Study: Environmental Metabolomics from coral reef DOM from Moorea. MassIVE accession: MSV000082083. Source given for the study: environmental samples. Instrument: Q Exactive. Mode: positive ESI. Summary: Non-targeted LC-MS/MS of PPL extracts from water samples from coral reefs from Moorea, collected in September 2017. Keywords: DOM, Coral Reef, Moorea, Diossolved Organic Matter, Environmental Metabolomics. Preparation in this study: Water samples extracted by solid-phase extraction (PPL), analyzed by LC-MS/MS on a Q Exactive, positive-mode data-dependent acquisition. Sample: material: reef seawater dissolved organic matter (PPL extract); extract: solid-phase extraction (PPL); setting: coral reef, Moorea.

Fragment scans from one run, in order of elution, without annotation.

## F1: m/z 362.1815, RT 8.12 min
M/Z;intensity %
345.1551;16
259.1174;17
241.1070;11
173.0813;10
155.0704;100
143.0707;3
120.1022;3
87.0442;14

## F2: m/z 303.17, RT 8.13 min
M/Z;intensity %
285.1500;4
271.1421;3
257.1539;5
243.1517;14
243.1016;3
219.1133;30
202.0864;100
197.1333;3
188.0706;4
187.0872;9
183.1168;4
174.9528;10
170.0601;5
160.0759;29
159.0919;41
157.1013;3
133.1012;3
132.0808;4
130.0652;3
105.0700;3
85.0651;5
81.0702;3

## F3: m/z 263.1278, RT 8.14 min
M/Z;intensity %
263.1281;37
245.1537;22
245.1174;67
227.1071;26
217.1226;45
203.1427;17
203.1068;100
199.1119;15
189.0913;40
185.0965;21
175.1121;25
175.0758;16
171.1166;14
161.0961;24
159.1171;15
157.1013;24
151.0755;15
147.0806;18
143.0857;15
135.0805;17
133.1015;19
119.0857;19

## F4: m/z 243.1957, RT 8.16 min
M/Z;intensity %
243.1941;40
225.1852;13
207.1747;62
189.1640;62
165.1640;100
163.1483;12
151.1118;8
149.1327;12
147.1169;18
141.0910;10
135.1169;9
133.1013;15
123.1169;15
123.0805;9
119.0856;10
111.1170;11
109.1013;50
107.0856;9
97.1013;17
95.0856;50
83.0857;23
81.0701;24

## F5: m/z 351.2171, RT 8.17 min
M/Z;intensity %
351.2156;44
333.2067;39
333.1693;60
319.1555;45
315.1955;53
301.1431;45
277.1797;45
273.1486;60
245.1537;41
227.1432;45
213.1273;45
185.1326;46
175.1116;42
159.1169;52
157.1013;45
145.1015;49
137.0600;100
133.1014;39
119.0856;42
107.0857;43
95.0857;53
81.0701;40

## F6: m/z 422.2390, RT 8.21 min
M/Z;intensity %
387.2019;19
245.1385;43
227.1279;4
201.1122;100
187.0966;14
169.0861;9
161.0811;5
147.0653;2
143.0704;10
129.0547;15
115.0754;7
111.0441;36
101.0598;6
83.0493;5

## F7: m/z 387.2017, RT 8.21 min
M/Z;intensity %
387.2000;100
227.1268;7
201.1123;49
169.0864;13
161.0965;3
161.0814;7
145.1018;2
143.0708;8
129.0548;17
123.0804;3
121.1014;2
119.0853;3
115.0755;10
111.0442;45
107.0857;2
105.0701;3
97.0649;5
95.0857;4
93.0700;2
85.0286;2
83.0493;10
81.0702;4

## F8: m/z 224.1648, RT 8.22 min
M/Z;intensity %
224.1648;100
206.1542;75
180.1387;2
178.1228;5
164.1071;24
163.0993;3
152.1072;4
150.0911;3
138.0915;3
136.0757;2

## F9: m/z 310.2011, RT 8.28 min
M/Z;intensity %
310.2006;31
293.1743;2
292.1906;100
278.1750;33
275.1279;2
260.1642;3
150.0915;7
149.0837;3
136.0759;7

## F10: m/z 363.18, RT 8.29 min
M/Z;intensity %
363.1796;100
345.1699;40
331.1547;31
313.1428;25
303.1590;31
285.1486;34
271.1326;27
267.1382;24
257.1538;25
243.1384;30
229.1225;23
225.1280;22
197.1324;24
187.1118;24
159.1171;23
157.1014;25
145.1013;23
133.1012;23
121.1011;23
119.0857;31
105.0701;25
95.0857;22

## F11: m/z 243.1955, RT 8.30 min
M/Z;intensity %
243.1939;27
225.1851;13
207.1746;59
193.1227;11
189.1640;65
165.1640;100
165.1279;10
163.1482;12
149.1327;13
147.1170;26
137.0962;9
133.1013;16
123.1169;16
121.1013;9
119.0857;13
111.1170;12
109.1013;52
107.0856;10
97.1013;20
95.0856;58
83.0857;23
81.0701;20

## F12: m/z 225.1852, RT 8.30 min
M/Z;intensity %
207.1746;40
189.1639;59
165.1640;100
165.0914;9
163.1483;14
151.1119;12
149.1327;12
147.1170;23
137.0962;10
133.1013;19
123.1169;17
123.0805;9
121.1013;11
119.0857;16
111.1170;9
109.1013;67
107.0855;12
105.0699;11
97.1013;19
95.0856;68
83.0857;25
81.0701;28

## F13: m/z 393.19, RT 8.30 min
M/Z;intensity %
393.1901;100
375.1795;55
343.1540;54
315.1591;56
297.1488;45
283.1331;50
269.1536;45
255.1386;59
241.1222;47
199.1122;40
187.1114;41
185.1328;43
173.0966;41
171.1171;38
157.1013;50
145.1018;44
133.1014;43
119.0856;49
107.0858;59
95.0856;39
93.0700;46
81.0702;47

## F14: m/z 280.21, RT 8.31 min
M/Z;intensity %
280.2060;100
263.1267;2
248.1639;1
145.0844;34
144.0809;30
136.0758;1
131.0689;1
130.0654;1
105.0702;1
91.0543;1

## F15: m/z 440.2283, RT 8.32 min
M/Z;intensity %
423.2030;44
422.2531;86
405.1910;82
391.1778;100
387.1773;34
377.1985;41
373.1639;69
359.1866;37
359.1490;37
345.1703;76
341.1388;38
331.1540;57
327.1587;49
313.1430;51
299.1642;47
285.1487;38
229.1231;34
121.1015;39
117.0546;73
105.0702;37
99.0442;36
95.0857;35

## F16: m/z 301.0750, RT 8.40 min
M/Z;intensity %
301.0754;100
283.1693;7
255.1386;6
241.1214;6
237.1638;6
213.1039;7
203.1799;8
199.1118;5
191.1069;7
187.1124;5
149.0961;6
145.1016;7
143.0852;6
133.1013;7
121.1013;5
119.0856;6
109.1012;7
107.0855;7
105.0698;5
95.0856;12
93.0699;7
81.0702;7

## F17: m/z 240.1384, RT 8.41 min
M/Z;intensity %
240.1383;32
122.0965;66
105.0700;100
91.0543;22

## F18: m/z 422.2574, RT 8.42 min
M/Z;intensity %
405.1876;6
404.2471;42
387.1732;6
386.2366;10
341.2119;6
261.2209;14
243.2109;6
237.2212;14
219.2109;20
201.1123;6
149.1326;7
135.1169;19
135.0805;6
126.0220;100
123.1170;8
121.1013;26
109.1012;10
107.0855;11
95.0856;18
93.0700;8
81.0701;17
79.0546;5

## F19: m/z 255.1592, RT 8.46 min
M/Z;intensity %
255.1598;7
237.1485;3
195.1382;100
193.1589;4
191.1433;4
177.1275;4
167.1434;8
153.0911;3
151.1483;10
149.1326;11
139.0755;12
137.0962;7
135.1169;4
135.0805;6
125.0962;5
123.1169;3
121.1013;3
111.0806;4
109.1013;16
107.0856;5
95.0856;6
93.0699;3

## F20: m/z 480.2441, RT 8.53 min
M/Z;intensity %
447.3476;3
377.1806;4
345.1544;3
291.1437;19
273.1325;3
259.1175;25
241.1068;10
205.1072;20
191.0915;5
187.0968;6
173.0810;29
155.0704;100
119.0704;20
105.0547;3
101.0598;20
87.0442;41

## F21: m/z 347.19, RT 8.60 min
M/Z;intensity %
347.1852;100
329.1744;24
287.1639;18
269.1539;19
247.1324;18
229.1226;21
227.1434;16
221.1540;21
205.1226;20
201.1275;23
185.1328;18
183.1169;16
161.1328;18
159.1169;35
157.1013;18
145.1012;20
135.0805;31
133.1015;17
121.1013;32
107.0857;15
105.0701;15
95.0855;16

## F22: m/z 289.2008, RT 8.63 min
M/Z;intensity %
161.0810;100
147.0653;5
143.0704;59
129.1274;15
129.0546;27
115.0754;39
111.1169;45
111.0441;52
101.0598;5
97.0649;7
83.0493;6

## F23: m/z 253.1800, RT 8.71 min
M/Z;intensity %
235.1694;100
221.1177;52
217.1588;76
193.1225;38
179.1071;46
175.1484;63
175.1122;39
161.0964;38
159.1173;26
151.0754;23
147.1172;34
147.0805;25
135.1167;23
133.1013;66
121.1013;44
119.0856;54
109.1014;27
107.0856;38
105.0700;39
95.0856;48
93.0700;29
81.0700;29

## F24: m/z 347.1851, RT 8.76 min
M/Z;intensity %
347.1839;100
329.1746;30
315.1584;17
297.1483;15
287.1643;22
287.1279;25
269.1537;23
255.1373;15
227.1066;17
199.1117;16
183.1170;15
171.1174;17
159.1172;15
157.1013;17
145.1012;14
119.0855;19
109.1012;15
107.0855;19
105.0699;17
95.0856;31
93.0702;17
81.0701;23

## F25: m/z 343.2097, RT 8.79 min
M/Z;intensity %
343.2094;100
325.1791;7
310.9860;6
282.9923;7
240.2323;9
195.1170;6
173.0963;7
159.1168;6
149.0966;7
145.1011;7
133.1010;6
131.0854;7
120.0810;7
119.0855;8
109.0647;6
107.0856;8
105.0698;7
99.0443;13
95.0857;8
93.0702;7
85.0285;9
81.0700;6

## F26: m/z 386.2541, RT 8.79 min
M/Z;intensity %
313.1640;13
263.1639;18
219.1379;3
207.1015;100
177.1273;58
163.0753;13
133.0859;4
121.0647;38
89.0597;3
87.0441;40

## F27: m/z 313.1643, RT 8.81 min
M/Z;intensity %
207.1017;51
121.0648;100
89.0598;3
87.0442;58

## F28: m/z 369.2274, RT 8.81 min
M/Z;intensity %
263.1642;13
219.1382;4
207.1018;100
177.1275;82
163.0755;18
161.0963;3
133.0861;4
121.0649;68
89.0598;4
87.0442;59

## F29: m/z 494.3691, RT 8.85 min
M/Z;intensity %
494.3694;100
362.3268;11
318.3004;6
252.1440;1
159.0657;1
132.1020;2
120.1020;17
117.0546;1
115.0391;1
103.0391;1
102.0914;4
99.0441;1
97.0285;1
88.0758;3
87.0442;2
85.0286;1
75.0444;1

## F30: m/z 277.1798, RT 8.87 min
M/Z;intensity %
277.1796;11
249.1850;4
231.1745;8
213.1639;3
203.1796;6
175.1119;5
163.1118;3
161.0962;6
149.0962;3
147.1169;5
137.0598;100
135.1169;4
133.1012;3
125.0598;3
121.1012;3
119.0857;3
111.0441;13
109.0649;7
107.0856;3
95.0856;4
93.0700;3
81.0701;11

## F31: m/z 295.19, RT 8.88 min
M/Z;intensity %
295.1898;18
277.1797;37
249.1850;11
231.1746;14
213.1640;4
203.1797;9
179.1068;3
175.1119;7
163.1119;3
161.0963;7
151.0754;3
149.0962;4
147.1169;6
137.0598;100
135.1168;5
133.1013;4
125.0597;4
121.1013;4
111.0441;13
109.0649;4
95.0856;4
81.0701;8

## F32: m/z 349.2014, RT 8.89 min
M/Z;intensity %
349.2010;100
331.1914;72
313.1800;34
285.1855;37
271.1706;35
257.1544;64
229.1233;35
211.1486;33
201.1278;31
183.1169;36
171.1174;34
157.1013;34
145.1014;42
135.0805;37
133.1011;33
131.0855;36
120.1021;38
119.0856;35
107.0856;42
105.0700;37
95.0857;36
93.0700;39

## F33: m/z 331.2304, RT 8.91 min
M/Z;intensity %
272.1938;5
115.0391;2
100.0474;36
99.0441;100

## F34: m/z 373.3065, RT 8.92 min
M/Z;intensity %
373.3056;23
356.2802;10
355.2962;22
355.1894;3
341.2807;12
338.2701;5
337.2854;4
323.2696;10
305.2591;4
173.0940;2
172.0969;6
157.0996;3
147.1130;4
141.0653;3
133.1015;3
130.0865;23
129.1024;4
115.0867;100
113.0712;3
112.0756;3
97.0761;5
95.0856;3

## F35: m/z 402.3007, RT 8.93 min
M/Z;intensity %
402.3008;100
353.1607;9
317.2104;11
293.1389;6
219.1394;6
203.1066;6
173.0960;5
145.1012;5
137.0603;5
135.1172;5
121.1013;5
121.0651;5
119.0858;7
112.1122;7
109.0649;5
107.0857;8
107.0491;6
105.0699;6
99.0443;11
95.0858;6
93.0701;7
81.0702;6

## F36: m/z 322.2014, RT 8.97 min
M/Z;intensity %
304.1902;5
262.1803;9
244.1698;6
180.1022;55
163.0756;4
146.0602;5
125.0962;3
121.0649;3
120.0810;100
97.1014;6

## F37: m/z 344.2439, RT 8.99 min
M/Z;intensity %
344.2420;9
312.2169;11
184.1334;2
146.1177;16
139.1120;3
129.0911;27
121.1013;3
114.0915;100
97.0650;3

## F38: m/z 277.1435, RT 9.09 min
M/Z;intensity %
277.1437;89
259.1333;77
245.1168;41
241.1231;30
231.1384;100
227.1072;23
217.1224;70
217.0867;28
203.1068;75
199.1121;33
189.0912;37
185.0966;29
175.1119;25
171.1382;47
171.1170;29
161.0964;27
157.1013;36
149.0963;22
145.1015;30
143.0855;23
121.1014;32
93.0703;24

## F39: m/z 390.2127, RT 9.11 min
M/Z;intensity %
373.1864;100
245.1386;7
227.1281;12
187.0968;91
169.0862;16
147.0654;5
129.0548;18
111.0442;41
101.0599;11
95.0857;3
85.0286;2
83.0494;7

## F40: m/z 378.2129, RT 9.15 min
M/Z;intensity %
201.1121;100
169.0860;3
161.0809;6
143.0703;13
129.0546;9
115.0753;11
111.0440;32
97.0648;3
83.0492;4

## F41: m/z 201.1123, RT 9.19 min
M/Z;intensity %
201.1122;47
169.0862;6
161.0811;14
143.0704;20
141.0911;3
129.0547;62
123.0806;3
115.0755;50
111.0442;100
97.0649;14
95.0856;4
83.0494;24

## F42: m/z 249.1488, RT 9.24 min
M/Z;intensity %
249.1493;11
231.1386;5
213.1277;5
203.1797;14
203.1435;8
189.1277;7
189.0735;6
185.1327;6
175.1484;6
175.0579;5
161.0963;6
151.0755;5
147.1170;8
137.0599;100
133.1013;12
119.0857;7
111.0442;8
109.0650;8
107.0857;16
105.0700;5
81.0701;13
79.0545;7

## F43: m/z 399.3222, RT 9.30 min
M/Z;intensity %
381.3117;11
363.3006;6
236.0766;6
222.0610;4
172.1338;4
157.1000;4
145.1013;4
141.0656;4
133.1015;4
131.0858;4
130.0863;7
129.0548;5
119.0857;5
116.0707;8
115.0867;100
111.0440;4
109.1014;4
107.0856;5
105.0700;4
95.0855;6
93.0699;5
81.0703;8

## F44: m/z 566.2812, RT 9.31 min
M/Z;intensity %
486.2071;4
484.2079;5
447.3465;5
377.1816;8
345.1544;8
291.1442;11
259.1176;25
241.1071;12
205.1072;9
191.0919;4
187.0965;5
173.0813;19
155.0705;100
119.0857;3
119.0704;11
105.0700;3
105.0547;3
101.0599;12
99.0445;4
87.0443;24
83.0494;3
81.0701;3

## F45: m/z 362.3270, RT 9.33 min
M/Z;intensity %
362.3264;100
318.3000;3
132.1017;8
120.1017;69
114.0913;2
102.0913;34
88.0757;14
85.1012;2
75.0442;3

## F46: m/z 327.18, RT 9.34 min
M/Z;intensity %
327.1783;38
277.1799;3
251.0007;3
174.9925;20
98.9843;100

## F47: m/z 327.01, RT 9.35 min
M/Z;intensity %
251.0007;3
174.9925;16
98.9844;100

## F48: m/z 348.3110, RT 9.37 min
M/Z;intensity %
348.3115;100
330.3006;4
162.1127;15
146.1176;1
144.1021;5
118.0864;41
116.1071;1
106.0864;1
102.0914;2
100.0759;2
88.0759;8

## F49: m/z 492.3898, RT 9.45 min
M/Z;intensity %
492.3903;100
447.3479;1
362.3269;3
318.3007;6
157.0863;1
132.1020;1
120.1021;11
113.0599;5
102.0915;2
101.0598;1
99.0442;10
95.0493;6
93.0702;1
88.0760;2
87.0444;1
85.0650;3
83.0494;4
75.0444;1

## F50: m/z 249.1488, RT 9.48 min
M/Z;intensity %
249.1488;100
231.1384;10
217.1227;33
202.0991;14
199.1120;9
189.1276;60
189.0914;20
175.1120;18
175.0756;11
171.1171;27
161.1328;63
161.0964;13
157.1016;8
156.0937;8
147.1171;13
147.0806;15
143.0858;11
133.1014;25
121.1015;7
119.0857;24
105.0700;13
83.0130;9

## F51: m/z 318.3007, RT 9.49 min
M/Z;intensity %
318.3010;100
300.2925;1
300.2683;2
132.1021;24
116.1070;1
114.0916;6
113.0598;3
88.0759;37
86.0966;1

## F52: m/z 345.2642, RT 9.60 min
M/Z;intensity %
309.2423;39
295.2268;57
277.2162;100
183.1383;23
165.1276;28
149.0964;29
147.1171;24
141.1275;21
139.1119;56
133.1015;22
125.0963;26
121.1014;64
119.0856;21
113.0962;64
107.0857;35
105.0701;20
97.1013;23
95.0857;54
93.0701;42
85.1014;53
81.0701;41
79.0545;21

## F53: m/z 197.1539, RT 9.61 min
M/Z;intensity %
197.1538;100
179.1434;1
179.1069;2
179.0258;2
151.1483;7
141.0911;4
137.1322;1
137.0964;2
137.0600;2
127.0755;15
126.0678;2
123.1168;1
123.0806;13
119.0857;1
109.1013;5
109.0650;7
97.1013;5
95.0856;11
85.0650;2
83.0857;4
83.0493;3
81.0701;6

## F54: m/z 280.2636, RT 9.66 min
M/Z;intensity %
280.2640;100
262.2531;6
250.2532;7
135.1174;2
133.1014;3
123.1170;2
121.1014;4
119.0855;4
109.1014;7
107.0857;4
105.0700;3
100.0759;2
97.1014;4
95.0856;10
93.0699;5
91.0545;4
87.0805;2
86.0602;2
83.0858;5
82.0654;4
81.0701;11
79.0545;5

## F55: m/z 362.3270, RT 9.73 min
M/Z;intensity %
362.3267;100
344.3167;1
330.3006;4
318.3006;1
176.1283;7
158.1178;2
144.1021;2
132.1021;14
126.0915;1
120.1021;10
118.0864;12
116.1069;1
102.0914;8
100.0758;2
88.0758;4
85.1013;1
75.0443;1

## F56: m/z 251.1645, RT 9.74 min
M/Z;intensity %
251.1651;100
233.1542;9
219.1384;12
205.1589;8
195.1018;68
191.1432;9
177.1275;8
173.1326;10
163.1121;6
163.0581;5
159.1171;6
149.0963;9
145.1012;6
141.0912;5
139.0391;13
133.1016;5
131.0857;6
121.1014;6
109.0651;7
107.0857;6
95.0856;5
83.0494;4

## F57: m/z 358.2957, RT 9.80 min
M/Z;intensity %
340.3002;8
299.2218;4
143.0706;3
99.0442;100

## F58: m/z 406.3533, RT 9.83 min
M/Z;intensity %
406.3534;100
362.3280;1
330.3004;4
300.2897;2
229.1438;10
164.1284;3
161.0814;1
143.0705;1
132.1021;13
129.0548;1
115.0755;1
114.0916;2
111.0442;2
102.0915;14
100.0758;1
99.0444;1
89.0599;1
88.0759;8
85.1014;1
75.0444;2

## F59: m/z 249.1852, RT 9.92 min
M/Z;intensity %
249.1852;100
231.1747;20
217.1230;10
213.1642;35
207.1751;9
203.1799;14
189.1639;12
189.1278;11
175.1120;9
173.1327;11
171.1172;12
165.1278;7
163.1484;12
161.1328;10
147.1170;14
133.1013;16
121.1014;10
119.0857;9
107.0856;10
105.0701;8
95.0857;8
81.0701;7

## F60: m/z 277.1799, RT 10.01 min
M/Z;intensity %
277.1821;8
249.1852;4
231.1747;8
213.1643;3
203.1798;6
175.1120;5
165.0549;4
163.1120;3
161.0964;5
151.0755;3
149.0964;3
147.1171;6
147.0443;3
137.0600;100
135.1170;4
133.1014;3
125.0600;3
121.1014;3
111.0443;12
109.0650;6
95.0857;4
81.0702;11

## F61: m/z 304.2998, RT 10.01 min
M/Z;intensity %
304.2995;100
212.2374;29
91.0543;49

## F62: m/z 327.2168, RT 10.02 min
M/Z;intensity %
295.1904;26
277.1799;100
249.1851;18
231.1746;18
221.1905;4
213.1641;5
203.1797;11
179.1068;4
175.1120;6
165.0913;3
163.1120;4
161.0962;7
149.0963;5
147.1169;6
137.0599;100
135.1169;6
133.1012;3
125.0598;4
121.1012;4
111.0442;15
95.0857;4
81.0701;7

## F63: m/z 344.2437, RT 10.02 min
M/Z;intensity %
309.2061;5
295.1904;22
277.1799;100
249.1852;12
231.1747;11
221.1904;2
213.1643;3
203.1798;7
179.1070;2
175.1120;3
163.1120;2
161.0963;4
149.0963;3
147.1170;3
137.0599;54
135.1170;3
125.0599;2
121.1013;2
111.0442;8
81.0701;3
